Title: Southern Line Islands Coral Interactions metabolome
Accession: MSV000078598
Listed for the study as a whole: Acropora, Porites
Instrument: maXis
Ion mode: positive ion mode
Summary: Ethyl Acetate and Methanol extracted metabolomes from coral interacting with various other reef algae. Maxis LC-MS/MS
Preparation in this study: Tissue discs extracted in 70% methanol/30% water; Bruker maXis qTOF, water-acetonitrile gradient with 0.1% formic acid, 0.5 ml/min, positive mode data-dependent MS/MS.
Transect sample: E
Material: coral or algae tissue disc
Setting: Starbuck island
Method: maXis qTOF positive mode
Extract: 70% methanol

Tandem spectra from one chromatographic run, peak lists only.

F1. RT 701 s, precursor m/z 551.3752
109.103 : 386, 154.061 : 447, 219.135 : 377, 221.143 : 500, 239.067 : 421, 254.281 : 1000, 255.285 : 588, 274.123 : 386, 282.312 : 702, 298.308 : 509, 310.240 : 412, 328.892 : 386, 340.151 : 430, 350.157 : 412, 364.289 : 474, 366.896 : 377, 391.248 : 509, 398.382 : 439, 401.297 : 421, 422.185 : 395, 458.220 : 386, 477.253 : 439, 483.294 : 404, 483.802 : 404, 506.592 : 421, 548.555 : 421, 549.351 : 763, 549.810 : 544

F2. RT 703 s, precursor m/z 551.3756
107.089 : 357, 124.047 : 442, 137.132 : 388, 166.096 : 349, 226.251 : 868, 237.104 : 372, 254.283 : 551, 254.317 : 372, 255.286 : 341, 279.124 : 426, 321.062 : 372, 378.215 : 341, 413.263 : 496, 417.132 : 395, 443.289 : 364, 446.286 : 357, 464.526 : 450, 469.780 : 434, 480.304 : 341, 481.220 : 411, 490.887 : 372, 497.439 : 434, 539.838 : 395, 548.351 : 473, 548.590 : 364, 549.290 : 364, 549.344 : 1000, 549.845 : 388

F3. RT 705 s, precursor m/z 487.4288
130.161 : 474, 135.122 : 546, 148.117 : 464, 158.963 : 711, 173.060 : 464, 193.155 : 516, 216.916 : 577, 219.141 : 454, 277.179 : 484, 291.075 : 495, 319.144 : 516, 325.171 : 454, 347.254 : 464, 355.233 : 516, 383.269 : 474, 401.297 : 650, 401.320 : 505, 416.268 : 505, 418.244 : 464, 419.327 : 495, 419.739 : 474, 427.311 : 454, 429.298 : 505, 431.267 : 536, 432.369 : 474, 472.279 : 464, 485.359 : 897, 485.401 : 1000

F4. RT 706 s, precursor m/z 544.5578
167.034 : 495, 183.056 : 550, 205.082 : 505, 215.065 : 538, 215.124 : 582, 219.103 : 550, 242.162 : 582, 249.083 : 517, 273.031 : 582, 273.104 : 527, 275.137 : 505, 275.166 : 1000, 277.171 : 483, 321.239 : 550, 331.284 : 483, 333.210 : 527, 333.277 : 780, 335.215 : 681, 339.052 : 483, 343.179 : 483, 361.174 : 550, 362.200 : 495, 457.399 : 495, 457.433 : 857, 458.447 : 681, 486.421 : 736, 487.423 : 824, 489.318 : 550

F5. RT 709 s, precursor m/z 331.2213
126.070 : 691, 138.099 : 1000, 177.108 : 854, 179.108 : 836, 180.100 : 636, 193.127 : 964, 198.126 : 254, 215.059 : 745, 260.136 : 709, 263.156 : 436, 270.186 : 363, 275.132 : 582, 278.218 : 491, 293.167 : 800, 329.192 : 636

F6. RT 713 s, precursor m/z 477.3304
103.048 : 526, 176.105 : 526, 189.091 : 443, 215.129 : 454, 219.100 : 454, 220.046 : 474, 223.098 : 464, 263.127 : 443, 265.110 : 474, 299.171 : 443, 307.188 : 454, 319.219 : 546, 336.191 : 464, 349.209 : 608, 362.271 : 515, 375.200 : 443, 391.322 : 557, 407.231 : 536, 412.007 : 443, 414.340 : 691, 419.307 : 711, 432.289 : 464, 474.364 : 1000, 474.412 : 536, 475.275 : 691, 475.316 : 814, 475.366 : 845, 475.379 : 989

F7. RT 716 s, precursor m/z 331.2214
99.109 : 431, 105.073 : 655, 111.085 : 793, 119.028 : 689, 132.988 : 689, 153.127 : 569, 187.219 : 207, 188.099 : 465, 193.078 : 621, 214.779 : 534, 239.124 : 1000, 241.156 : 776, 263.132 : 534, 267.134 : 103, 273.163 : 776, 289.140 : 621, 299.996 : 552, 313.179 : 448, 315.794 : 310, 324.971 : 397, 329.110 : 862, 329.200 : 655, 329.309 : 431

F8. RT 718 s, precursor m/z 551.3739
151.072 : 237, 158.964 : 231, 165.169 : 242, 211.002 : 274, 223.093 : 247, 238.938 : 242, 253.142 : 247, 254.286 : 710, 257.151 : 231, 263.115 : 237, 280.267 : 253, 282.315 : 1000, 284.193 : 274, 284.319 : 231, 307.219 : 231, 331.203 : 247, 333.235 : 237, 349.227 : 231, 365.187 : 231, 365.221 : 237, 368.316 : 323, 377.274 : 291, 421.295 : 376, 464.521 : 393, 487.399 : 258, 548.340 : 662, 549.358 : 333, 549.425 : 473

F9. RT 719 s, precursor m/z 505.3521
149.090 : 340, 207.113 : 340, 251.118 : 361, 263.132 : 431, 270.275 : 347, 281.130 : 424, 301.209 : 500, 319.238 : 327, 333.274 : 327, 348.282 : 375, 377.315 : 444, 401.311 : 444, 403.327 : 570, 415.379 : 507, 435.268 : 396, 437.231 : 368, 443.347 : 354, 457.287 : 347, 462.297 : 340, 487.314 : 340, 489.276 : 333, 502.360 : 410, 503.278 : 417, 503.291 : 799, 503.310 : 410, 503.329 : 597, 503.378 : 583, 503.407 : 1000

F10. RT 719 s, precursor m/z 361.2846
132.988 : 423, 140.083 : 529, 150.095 : 553, 158.019 : 447, 158.965 : 929, 168.074 : 435, 179.145 : 518, 188.984 : 529, 222.011 : 459, 226.958 : 635, 227.105 : 588, 229.071 : 553, 234.111 : 470, 255.130 : 482, 255.156 : 459, 261.136 : 612, 268.302 : 482, 275.162 : 494, 284.075 : 470, 301.171 : 1000, 303.126 : 518, 303.205 : 506, 305.219 : 435, 314.196 : 470, 335.049 : 565, 345.209 : 435, 359.195 : 459, 359.237 : 941

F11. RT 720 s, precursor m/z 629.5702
137.135 : 295, 226.946 : 568, 269.134 : 235, 301.219 : 235, 320.268 : 262, 321.159 : 251, 339.138 : 235, 352.899 : 448, 358.835 : 257, 362.928 : 410, 411.005 : 240, 425.939 : 279, 427.156 : 235, 464.310 : 273, 515.437 : 317, 529.348 : 251, 556.522 : 284, 571.505 : 235, 571.786 : 284, 594.902 : 306, 599.869 : 240, 626.602 : 366, 627.289 : 306, 627.416 : 322, 627.460 : 322, 627.536 : 841, 627.598 : 1000, 627.922 : 240

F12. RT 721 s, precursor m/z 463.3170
128.144 : 423, 137.095 : 423, 156.078 : 374, 165.085 : 561, 171.060 : 439, 189.126 : 398, 191.067 : 374, 193.085 : 1000, 204.099 : 382, 207.142 : 398, 247.095 : 374, 263.086 : 390, 277.137 : 382, 295.150 : 382, 327.223 : 374, 329.261 : 455, 332.207 : 374, 335.174 : 414, 348.665 : 431, 361.241 : 390, 390.248 : 537, 401.304 : 447, 428.226 : 382, 443.345 : 577, 460.801 : 407, 461.253 : 382, 461.288 : 577, 461.338 : 480

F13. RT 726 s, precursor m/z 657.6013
123.044 : 238, 123.119 : 260, 157.124 : 282, 193.087 : 243, 226.954 : 260, 238.116 : 232, 277.099 : 254, 291.175 : 243, 305.152 : 232, 311.281 : 227, 319.196 : 282, 322.265 : 243, 345.246 : 254, 366.920 : 293, 376.117 : 254, 387.147 : 227, 434.791 : 232, 496.314 : 271, 525.239 : 260, 543.506 : 243, 545.436 : 265, 556.381 : 254, 557.520 : 453, 597.138 : 232, 654.561 : 326, 655.400 : 321, 655.483 : 641, 655.591 : 1000

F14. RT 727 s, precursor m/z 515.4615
107.967 : 476, 123.079 : 418, 128.075 : 466, 137.061 : 524, 158.964 : 1000, 175.033 : 437, 178.093 : 427, 207.065 : 485, 209.104 : 485, 210.043 : 466, 211.097 : 437, 263.171 : 466, 263.206 : 476, 306.251 : 456, 317.200 : 456, 333.211 : 446, 335.263 : 437, 381.190 : 485, 403.235 : 446, 451.359 : 446, 471.265 : 485, 495.962 : 476, 499.379 : 524, 513.170 : 427, 513.269 : 427, 513.348 : 660, 513.389 : 670, 513.431 : 485

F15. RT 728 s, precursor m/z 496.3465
119.102 : 53, 123.040 : 55, 153.051 : 52, 158.964 : 257, 169.081 : 57, 181.083 : 73, 183.065 : 53, 226.953 : 1000, 227.956 : 66, 235.130 : 76, 241.113 : 53, 251.202 : 53, 253.177 : 49, 261.102 : 50, 289.212 : 50, 294.144 : 50, 333.236 : 62, 354.949 : 61, 361.118 : 53, 362.927 : 68, 364.230 : 51, 433.338 : 66, 435.437 : 52, 475.379 : 50, 481.207 : 51, 493.258 : 58, 493.349 : 78, 494.568 : 146

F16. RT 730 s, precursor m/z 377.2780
106.952 : 234, 118.016 : 228, 125.021 : 354, 132.077 : 247, 153.113 : 272, 163.077 : 234, 179.106 : 260, 191.073 : 297, 196.069 : 260, 203.095 : 240, 233.105 : 253, 237.122 : 329, 247.165 : 228, 261.145 : 310, 299.907 : 240, 314.180 : 291, 315.151 : 260, 315.194 : 272, 317.169 : 253, 317.212 : 234, 319.193 : 253, 320.196 : 367, 321.190 : 297, 334.174 : 260, 335.927 : 228, 349.176 : 304, 375.208 : 500, 375.249 : 1000

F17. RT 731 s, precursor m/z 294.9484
97.876 : 331, 107.048 : 271, 124.045 : 286, 137.063 : 316, 137.093 : 331, 158.964 : 1000, 159.035 : 323, 160.133 : 602, 161.092 : 293, 191.105 : 256, 195.096 : 301, 209.083 : 331, 209.878 : 391, 216.108 : 331, 225.109 : 301, 226.944 : 256, 228.954 : 421, 231.177 : 308, 233.108 : 331, 235.127 : 293, 237.069 : 256, 237.142 : 301, 238.112 : 338, 260.211 : 406, 275.156 : 323, 292.190 : 271, 293.133 : 850, 293.174 : 767

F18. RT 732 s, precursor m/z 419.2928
78.039 : 406, 109.071 : 406, 119.060 : 485, 122.093 : 455, 163.109 : 505, 165.090 : 406, 192.042 : 416, 203.102 : 416, 215.024 : 445, 235.127 : 396, 261.197 : 485, 261.242 : 465, 262.115 : 396, 266.145 : 505, 277.187 : 475, 291.150 : 485, 293.129 : 455, 318.174 : 406, 331.300 : 386, 333.249 : 386, 353.157 : 653, 361.239 : 663, 361.269 : 406, 375.223 : 406, 401.311 : 673, 402.319 : 683, 417.241 : 1000, 417.309 : 604

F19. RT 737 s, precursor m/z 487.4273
90.976 : 688, 101.100 : 532, 158.961 : 714, 202.165 : 520, 207.139 : 532, 214.018 : 532, 226.974 : 558, 245.053 : 558, 277.177 : 520, 303.123 : 571, 340.152 : 558, 342.122 : 636, 353.184 : 532, 359.255 : 532, 375.261 : 714, 398.196 : 675, 421.172 : 558, 423.221 : 532, 425.267 : 701, 427.239 : 532, 427.270 : 558, 431.318 : 571, 460.780 : 766, 469.313 : 558, 473.275 : 909, 485.251 : 597, 485.354 : 1000, 485.393 : 714

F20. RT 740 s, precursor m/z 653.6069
139.112 : 152, 161.133 : 304, 199.140 : 223, 226.950 : 1000, 242.924 : 307, 243.944 : 392, 248.217 : 166, 259.948 : 149, 271.088 : 162, 304.282 : 176, 321.236 : 152, 342.042 : 149, 347.189 : 186, 365.157 : 169, 366.893 : 149, 383.193 : 179, 419.309 : 155, 435.316 : 152, 447.375 : 159, 487.251 : 152, 493.200 : 159, 495.328 : 159, 520.413 : 199, 597.564 : 152, 650.929 : 152, 651.395 : 193, 651.561 : 277, 651.670 : 172

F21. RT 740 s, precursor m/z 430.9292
65.046 : 155, 90.976 : 110, 120.102 : 153, 123.078 : 126, 151.148 : 105, 158.964 : 1000, 160.971 : 122, 161.016 : 112, 161.062 : 129, 165.917 : 100, 195.126 : 117, 206.192 : 112, 218.017 : 136, 218.835 : 112, 218.867 : 110, 222.092 : 129, 226.951 : 296, 277.151 : 148, 278.149 : 105, 294.184 : 131, 345.199 : 198, 355.057 : 146, 389.286 : 129, 399.922 : 105, 428.276 : 105, 428.316 : 167, 429.266 : 189, 429.276 : 181

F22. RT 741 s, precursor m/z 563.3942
123.037 : 75, 151.151 : 75, 153.055 : 83, 158.962 : 329, 193.088 : 83, 195.102 : 83, 205.045 : 78, 206.120 : 89, 218.058 : 78, 225.106 : 82, 226.951 : 1000, 251.141 : 94, 279.166 : 75, 282.311 : 233, 284.292 : 235, 293.130 : 78, 313.978 : 82, 322.206 : 80, 327.260 : 83, 363.193 : 95, 365.187 : 85, 426.183 : 77, 449.140 : 87, 475.317 : 77, 514.535 : 87, 561.328 : 365, 561.343 : 198, 561.360 : 172

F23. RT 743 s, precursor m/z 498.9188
52.918 : 141, 110.944 : 43, 122.096 : 49, 129.987 : 48, 153.048 : 43, 156.133 : 44, 158.964 : 233, 189.116 : 42, 191.108 : 43, 204.127 : 44, 226.039 : 44, 226.952 : 1000, 234.194 : 44, 237.118 : 49, 263.125 : 43, 315.171 : 44, 362.931 : 135, 398.224 : 55, 442.350 : 50, 464.754 : 43, 482.420 : 44, 496.274 : 68, 496.322 : 150, 496.545 : 92, 496.561 : 62, 496.833 : 134, 497.251 : 108, 497.403 : 62

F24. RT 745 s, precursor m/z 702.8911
123.039 : 57, 137.068 : 63, 158.963 : 159, 177.082 : 54, 193.083 : 62, 226.951 : 1000, 240.974 : 54, 249.190 : 58, 263.203 : 61, 277.108 : 54, 277.144 : 58, 294.936 : 84, 335.189 : 55, 361.247 : 60, 362.926 : 350, 430.789 : 56, 430.914 : 105, 433.305 : 61, 435.341 : 55, 440.865 : 54, 467.319 : 60, 490.463 : 55, 521.144 : 62, 601.525 : 54, 670.430 : 54, 699.623 : 56, 700.547 : 55, 700.646 : 198

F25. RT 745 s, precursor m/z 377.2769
107.083 : 338, 107.967 : 308, 123.079 : 331, 134.997 : 308, 140.076 : 377, 144.952 : 377, 161.014 : 338, 163.074 : 285, 165.095 : 362, 184.057 : 292, 193.086 : 300, 193.122 : 277, 205.042 : 408, 207.099 : 485, 232.164 : 285, 233.064 : 354, 241.039 : 261, 265.098 : 338, 266.143 : 323, 307.125 : 269, 315.152 : 300, 315.186 : 285, 319.188 : 362, 322.246 : 285, 335.188 : 369, 359.178 : 385, 359.273 : 446, 375.246 : 1000

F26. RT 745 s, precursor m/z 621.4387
155.000 : 412, 158.971 : 578, 196.060 : 481, 216.921 : 804, 226.952 : 706, 238.948 : 441, 256.258 : 471, 261.150 : 431, 267.124 : 451, 282.316 : 608, 301.141 : 471, 311.311 : 451, 340.174 : 471, 389.208 : 471, 390.344 : 422, 393.318 : 481, 401.264 : 500, 434.254 : 422, 519.392 : 431, 520.580 : 765, 521.592 : 755, 559.307 : 451, 583.879 : 481, 589.374 : 461, 592.408 : 422, 619.390 : 755, 619.405 : 1000, 619.502 : 588

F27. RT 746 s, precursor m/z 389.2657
90.978 : 379, 95.088 : 396, 107.077 : 396, 115.074 : 396, 123.048 : 543, 135.117 : 534, 177.087 : 370, 184.976 : 396, 193.081 : 379, 203.103 : 379, 205.096 : 388, 214.106 : 457, 235.121 : 396, 259.143 : 370, 273.189 : 440, 275.160 : 379, 277.094 : 370, 277.184 : 379, 279.172 : 405, 299.199 : 370, 303.222 : 379, 329.146 : 370, 331.141 : 370, 333.204 : 396, 349.145 : 396, 387.110 : 379, 387.198 : 629, 387.239 : 1000

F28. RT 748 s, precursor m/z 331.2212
104.063 : 581, 109.100 : 460, 120.087 : 730, 123.079 : 649, 130.912 : 297, 164.152 : 514, 181.950 : 527, 196.101 : 622, 207.027 : 270, 215.123 : 460, 229.098 : 432, 238.277 : 189, 240.272 : 432, 245.118 : 554, 271.136 : 730, 273.158 : 487, 275.155 : 203, 277.193 : 514, 289.190 : 500, 291.153 : 649, 301.157 : 338, 310.253 : 419, 329.134 : 432, 329.196 : 1000

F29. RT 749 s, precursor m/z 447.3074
107.966 : 254, 108.080 : 186, 108.951 : 191, 141.088 : 186, 151.038 : 212, 154.069 : 186, 158.961 : 225, 178.996 : 191, 181.087 : 191, 191.070 : 212, 207.095 : 220, 214.021 : 191, 238.892 : 225, 261.136 : 208, 262.144 : 246, 265.100 : 212, 271.149 : 263, 305.167 : 203, 307.159 : 195, 357.235 : 195, 357.269 : 195, 401.255 : 203, 425.249 : 242, 444.371 : 191, 445.230 : 301, 445.283 : 479, 445.323 : 775, 445.360 : 1000

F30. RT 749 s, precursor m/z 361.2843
90.978 : 318, 122.089 : 277, 150.029 : 291, 158.962 : 1000, 160.973 : 270, 175.069 : 344, 179.102 : 284, 184.937 : 236, 207.090 : 304, 221.001 : 230, 226.958 : 257, 229.101 : 250, 251.087 : 311, 256.885 : 257, 260.239 : 230, 261.100 : 257, 263.127 : 372, 276.163 : 257, 287.151 : 291, 298.328 : 236, 301.143 : 250, 303.160 : 236, 319.162 : 236, 320.158 : 324, 323.135 : 243, 344.260 : 236, 345.161 : 257, 359.265 : 581

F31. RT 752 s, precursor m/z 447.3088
107.968 : 228, 123.080 : 256, 125.099 : 228, 139.107 : 244, 161.089 : 239, 175.034 : 267, 177.081 : 233, 178.987 : 534, 188.984 : 228, 208.079 : 295, 221.113 : 244, 221.151 : 289, 237.114 : 278, 333.172 : 300, 333.270 : 350, 345.209 : 339, 345.283 : 267, 357.264 : 261, 359.294 : 345, 387.347 : 306, 411.255 : 311, 430.118 : 272, 445.220 : 517, 445.252 : 656, 445.267 : 411, 445.283 : 367, 445.329 : 667, 445.359 : 1000

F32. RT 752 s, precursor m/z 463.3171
125.080 : 225, 153.129 : 225, 163.108 : 220, 179.100 : 225, 189.019 : 220, 193.077 : 230, 223.097 : 370, 233.122 : 230, 233.906 : 250, 245.186 : 305, 255.162 : 225, 278.113 : 240, 290.145 : 240, 291.185 : 270, 294.172 : 225, 317.240 : 225, 319.197 : 300, 323.109 : 220, 325.105 : 250, 335.220 : 250, 349.185 : 235, 361.267 : 235, 380.429 : 220, 445.362 : 285, 460.368 : 245, 461.218 : 395, 461.277 : 1000, 461.358 : 750

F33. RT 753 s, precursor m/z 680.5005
125.136 : 605, 175.068 : 691, 186.119 : 679, 225.108 : 531, 225.159 : 580, 226.952 : 889, 227.947 : 555, 259.123 : 519, 273.151 : 519, 285.926 : 543, 309.230 : 580, 319.150 : 531, 381.229 : 568, 401.199 : 555, 405.251 : 655, 408.760 : 605, 421.236 : 531, 430.936 : 691, 480.423 : 617, 495.303 : 568, 529.530 : 580, 536.275 : 531, 545.389 : 580, 551.332 : 1000, 608.397 : 580, 612.531 : 543, 677.410 : 728, 677.452 : 655

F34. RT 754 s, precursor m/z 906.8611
226.948 : 432, 242.933 : 201, 245.134 : 216, 263.170 : 231, 275.169 : 216, 283.153 : 201, 355.136 : 191, 362.237 : 201, 362.926 : 839, 367.171 : 196, 369.183 : 276, 403.284 : 191, 425.221 : 256, 427.165 : 241, 430.912 : 1000, 432.923 : 191, 447.336 : 221, 460.934 : 191, 468.136 : 251, 487.210 : 211, 497.091 : 206, 498.899 : 739, 566.879 : 608, 568.874 : 221, 687.710 : 251, 702.850 : 296, 837.668 : 196, 904.742 : 417

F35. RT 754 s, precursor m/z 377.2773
121.058 : 252, 128.918 : 364, 133.100 : 287, 141.133 : 322, 149.136 : 301, 158.969 : 294, 177.087 : 245, 209.143 : 273, 219.137 : 322, 222.068 : 322, 226.946 : 273, 237.114 : 322, 238.111 : 259, 249.145 : 322, 249.183 : 252, 281.892 : 266, 289.136 : 301, 289.180 : 273, 306.037 : 301, 319.148 : 399, 319.251 : 245, 322.174 : 287, 333.245 : 266, 349.216 : 315, 359.258 : 343, 375.180 : 434, 375.209 : 259, 375.245 : 1000

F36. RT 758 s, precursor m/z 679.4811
130.162 : 320, 175.038 : 291, 178.092 : 320, 193.082 : 302, 226.948 : 622, 272.187 : 291, 296.188 : 256, 311.929 : 250, 337.167 : 308, 339.008 : 250, 345.277 : 297, 347.185 : 267, 362.931 : 273, 379.256 : 302, 447.372 : 267, 453.288 : 267, 522.612 : 267, 551.226 : 297, 552.344 : 378, 607.389 : 1000, 608.381 : 581, 613.579 : 390, 643.597 : 262, 645.375 : 308, 676.944 : 262, 677.403 : 378, 677.449 : 419, 677.521 : 291

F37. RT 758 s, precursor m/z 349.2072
108.078 : 796, 113.057 : 1000, 123.083 : 897, 123.118 : 775, 127.034 : 530, 136.088 : 796, 162.911 : 612, 175.109 : 632, 183.118 : 714, 193.081 : 714, 205.119 : 796, 210.077 : 877, 225.139 : 694, 234.121 : 979, 235.084 : 979, 236.135 : 694, 237.112 : 694, 263.206 : 592, 270.272 : 694, 277.138 : 612, 279.152 : 673, 289.143 : 939, 289.170 : 796, 291.157 : 653, 291.208 : 857, 332.160 : 816, 347.107 : 612, 347.205 : 877

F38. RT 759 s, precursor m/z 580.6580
123.042 : 249, 147.082 : 249, 226.950 : 619, 238.265 : 244, 242.921 : 452, 243.946 : 284, 253.157 : 234, 254.282 : 756, 255.282 : 294, 257.135 : 249, 261.069 : 228, 277.184 : 234, 282.315 : 1000, 283.117 : 244, 305.163 : 254, 352.436 : 234, 376.257 : 234, 393.235 : 289, 407.286 : 279, 467.241 : 234, 491.427 : 234, 492.538 : 365, 493.549 : 305, 510.555 : 228, 510.585 : 244, 516.455 : 228, 568.323 : 264, 578.393 : 279

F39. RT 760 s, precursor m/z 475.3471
116.049 : 205, 125.105 : 237, 135.001 : 358, 169.045 : 219, 172.115 : 316, 177.089 : 260, 179.108 : 223, 211.053 : 219, 223.059 : 223, 259.133 : 237, 265.149 : 233, 289.153 : 265, 291.124 : 214, 309.161 : 246, 347.143 : 326, 349.301 : 205, 359.870 : 223, 386.182 : 214, 387.254 : 274, 413.336 : 228, 416.281 : 219, 417.260 : 260, 417.337 : 237, 473.225 : 381, 473.286 : 572, 473.327 : 1000, 473.363 : 377, 473.394 : 842

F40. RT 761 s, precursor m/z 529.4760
181.085 : 441, 226.943 : 510, 232.096 : 461, 233.119 : 432, 235.166 : 422, 247.101 : 637, 247.201 : 461, 254.756 : 422, 257.103 : 461, 263.163 : 481, 265.140 : 451, 266.100 : 461, 267.198 : 451, 299.130 : 432, 312.319 : 471, 319.212 : 412, 341.195 : 471, 364.209 : 432, 433.411 : 412, 439.277 : 461, 442.370 : 461, 443.270 : 628, 443.343 : 481, 527.235 : 432, 527.339 : 1000, 527.371 : 539, 527.414 : 736, 527.444 : 941

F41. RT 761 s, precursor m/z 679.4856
129.092 : 377, 158.964 : 361, 167.152 : 369, 171.102 : 369, 200.952 : 418, 211.099 : 443, 216.951 : 402, 226.954 : 492, 253.100 : 410, 270.975 : 1000, 271.199 : 361, 282.310 : 369, 299.898 : 410, 321.146 : 377, 354.362 : 361, 403.315 : 598, 407.222 : 492, 407.278 : 385, 430.305 : 410, 514.043 : 361, 542.336 : 418, 551.330 : 648, 552.338 : 361, 553.040 : 394, 607.389 : 910, 647.514 : 369, 677.410 : 385, 677.460 : 664

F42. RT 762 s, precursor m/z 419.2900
124.050 : 512, 138.102 : 570, 164.109 : 954, 164.985 : 570, 183.070 : 593, 190.059 : 500, 195.060 : 662, 197.078 : 628, 211.151 : 500, 221.049 : 593, 258.176 : 500, 281.131 : 488, 292.132 : 523, 305.202 : 488, 309.127 : 500, 309.207 : 477, 317.259 : 616, 331.258 : 488, 333.206 : 767, 335.411 : 570, 355.185 : 512, 357.243 : 477, 391.170 : 558, 401.266 : 593, 417.211 : 581, 417.255 : 767, 417.264 : 790, 417.299 : 1000

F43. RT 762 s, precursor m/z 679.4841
106.060 : 435, 130.157 : 409, 133.984 : 461, 173.144 : 470, 180.111 : 426, 200.946 : 461, 205.119 : 470, 205.161 : 417, 209.045 : 417, 209.080 : 435, 226.952 : 1000, 253.120 : 426, 295.120 : 409, 303.310 : 452, 335.222 : 443, 341.033 : 417, 346.276 : 417, 351.159 : 495, 409.004 : 470, 413.277 : 452, 545.472 : 461, 607.372 : 600, 608.391 : 661, 611.401 : 452, 611.480 : 470, 613.509 : 530, 675.616 : 478, 676.542 : 452

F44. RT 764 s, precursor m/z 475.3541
133.021 : 445, 133.985 : 528, 137.120 : 463, 153.056 : 454, 158.973 : 509, 172.117 : 778, 191.070 : 454, 205.085 : 445, 243.937 : 435, 293.247 : 445, 307.189 : 482, 311.196 : 574, 316.882 : 509, 331.227 : 445, 371.261 : 417, 376.147 : 482, 387.317 : 630, 407.252 : 602, 413.380 : 426, 415.295 : 435, 415.343 : 602, 416.283 : 454, 419.134 : 472, 438.296 : 509, 472.488 : 547, 473.321 : 898, 473.359 : 834, 473.396 : 1000

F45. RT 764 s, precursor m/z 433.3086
116.076 : 184, 123.040 : 188, 124.046 : 215, 126.020 : 164, 158.964 : 1000, 162.823 : 168, 163.077 : 164, 193.087 : 199, 226.951 : 180, 232.908 : 180, 251.161 : 199, 263.122 : 176, 267.122 : 168, 275.170 : 188, 343.166 : 207, 346.848 : 215, 347.728 : 172, 351.419 : 180, 352.158 : 184, 360.261 : 180, 367.100 : 195, 367.287 : 203, 372.274 : 176, 373.308 : 273, 377.241 : 289, 431.261 : 500, 431.275 : 449, 431.342 : 438

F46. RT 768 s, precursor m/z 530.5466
137.077 : 411, 158.964 : 1000, 163.070 : 403, 207.099 : 613, 220.067 : 380, 226.954 : 628, 319.219 : 496, 347.196 : 434, 351.011 : 380, 354.255 : 403, 363.272 : 388, 373.341 : 481, 390.206 : 372, 401.306 : 504, 403.172 : 504, 403.258 : 395, 417.289 : 380, 461.289 : 481, 465.295 : 380, 472.306 : 411, 473.329 : 372, 487.817 : 450, 497.303 : 450, 513.368 : 395, 527.445 : 550, 527.823 : 426, 528.290 : 380, 528.446 : 364

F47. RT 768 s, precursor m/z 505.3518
123.040 : 331, 130.119 : 331, 179.140 : 344, 237.102 : 442, 247.227 : 357, 249.174 : 312, 263.119 : 331, 275.156 : 318, 276.125 : 338, 291.233 : 331, 305.180 : 396, 347.207 : 351, 359.209 : 422, 369.333 : 338, 373.272 : 331, 379.182 : 416, 407.221 : 331, 415.072 : 331, 415.326 : 364, 417.370 : 481, 419.319 : 390, 443.342 : 494, 445.339 : 331, 475.289 : 357, 502.824 : 364, 503.302 : 812, 503.322 : 883, 503.391 : 1000

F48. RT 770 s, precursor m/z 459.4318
113.054 : 381, 131.162 : 372, 153.033 : 390, 179.068 : 381, 184.978 : 425, 186.992 : 425, 190.970 : 434, 196.815 : 398, 219.854 : 398, 249.112 : 407, 293.143 : 407, 303.250 : 372, 319.222 : 673, 324.145 : 390, 357.189 : 504, 359.058 : 425, 361.165 : 460, 362.233 : 425, 371.277 : 390, 387.262 : 390, 389.262 : 381, 393.179 : 469, 399.268 : 434, 401.196 : 416, 401.319 : 381, 444.351 : 390, 457.247 : 407, 457.333 : 1000

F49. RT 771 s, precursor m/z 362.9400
99.046 : 438, 121.061 : 227, 123.039 : 236, 125.022 : 222, 158.963 : 985, 169.051 : 276, 179.065 : 236, 193.085 : 468, 194.098 : 256, 195.101 : 217, 221.154 : 424, 226.950 : 842, 249.168 : 227, 251.086 : 251, 259.174 : 222, 265.099 : 217, 273.098 : 232, 279.201 : 232, 292.965 : 241, 293.217 : 232, 295.118 : 261, 319.185 : 281, 319.217 : 217, 328.159 : 227, 359.072 : 236, 360.243 : 256, 361.227 : 877, 361.271 : 1000

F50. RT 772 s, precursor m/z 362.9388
90.984 : 128, 141.015 : 130, 153.016 : 95, 153.112 : 121, 158.962 : 476, 165.893 : 135, 191.069 : 107, 193.081 : 160, 209.085 : 116, 221.160 : 130, 226.952 : 392, 227.019 : 97, 251.189 : 132, 266.184 : 95, 276.203 : 104, 277.133 : 95, 279.760 : 97, 289.213 : 97, 294.207 : 97, 295.153 : 162, 305.100 : 100, 305.177 : 100, 305.202 : 107, 347.170 : 118, 357.392 : 97, 361.172 : 176, 361.228 : 518, 361.270 : 1000

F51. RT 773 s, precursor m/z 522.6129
163.124 : 535, 165.054 : 527, 181.084 : 589, 205.044 : 420, 219.123 : 411, 221.112 : 411, 221.163 : 402, 235.144 : 491, 235.169 : 446, 249.172 : 411, 254.278 : 1000, 261.123 : 446, 261.161 : 402, 265.256 : 491, 282.314 : 956, 321.266 : 411, 355.172 : 420, 377.218 : 411, 380.236 : 518, 389.309 : 446, 403.314 : 464, 405.171 : 411, 416.365 : 455, 433.356 : 625, 433.398 : 438, 488.840 : 518, 520.362 : 518, 520.544 : 910
